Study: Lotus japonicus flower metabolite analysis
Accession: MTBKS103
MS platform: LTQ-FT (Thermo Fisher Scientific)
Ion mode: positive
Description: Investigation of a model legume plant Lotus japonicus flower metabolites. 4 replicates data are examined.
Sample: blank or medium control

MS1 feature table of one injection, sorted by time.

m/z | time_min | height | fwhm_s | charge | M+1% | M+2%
271.188 | 5.07 | 2.2e4 | 3 | - | - | -
324.207 | 5.09 | 4.5e3 | 9 | - | - | -
249.206 | 5.16 | 6.5e4 | 148 | - | - | -
208.191 | 5.18 | 7.3e3 | 29 | - | - | -
295.262 | 5.19 | 4.4e3 | 15 | - | - | -
392.288 | 5.24 | 4.5e3 | 9 | - | - | -
280.248 | 5.26 | 8.9e3 | 94 | - | - | -
323.299 | 5.28 | 4.9e3 | 43 | - | - | -
294.264 | 5.30 | 3.8e5 | 250 | - | - | -
266.232 | 5.30 | 1.9e5 | 265 | - | - | -
296.271 | 5.30 | 4.8e3 | 27 | - | - | -
218.140 | 5.34 | 2.0e4 | 3 | - | - | -
295.267 | 5.35 | 6.3e4 | 248 | 1 | 5 | -
322.295 | 5.39 | 2.4e4 | 179 | - | - | -
392.288 | 5.41 | 4.9e3 | 7 | - | - | -
294.259 | 5.43 | 2.7e4 | 195 | 1 | 20 | -
207.158 | 5.55 | 4.2e4 | 2 | - | - | -
246.170 | 5.61 | 4.0e3 | 11 | - | - | -
271.276 | 5.66 | 3.0e4 | 3 | - | - | -
224.186 | 5.68 | 1.6e5 | 2 | - | - | -
250.209 | 5.70 | 2.5e4 | 3 | - | - | -
266.228 | 5.82 | 8.7e3 | 97 | - | - | -
324.216 | 5.87 | 1.1e4 | 3 | - | - | -
271.188 | 5.91 | 2.2e4 | 3 | - | - | -
324.207 | 6.00 | 1.1e4 | 3 | - | - | -
296.271 | 6.11 | 4.5e3 | 21 | - | - | -
253.219 | 6.12 | 1.9e4 | 4 | - | - | -
246.170 | 6.18 | 2.5e4 | 3 | - | - | -
208.190 | 6.19 | 2.1e4 | 3 | - | - | -
324.207 | 6.22 | 1.2e4 | 3 | - | - | -
324.217 | 6.29 | 1.1e4 | 3 | - | - | -
271.189 | 6.39 | 2.6e4 | 3 | - | - | -
324.205 | 6.41 | 6.8e3 | 2 | - | - | -
208.192 | 6.48 | 2.1e4 | 4 | - | - | -
246.172 | 6.49 | 1.8e4 | 3 | - | - | -
324.206 | 6.53 | 1.0e4 | 3 | - | - | -
207.158 | 6.63 | 3.7e4 | 3 | - | - | -
324.216 | 6.68 | 1.4e4 | 3 | - | - | -
279.158 | 6.69 | 4.1e3 | 3 | - | - | -
304.248 | 6.89 | 5.2e3 | 3 | - | - | -
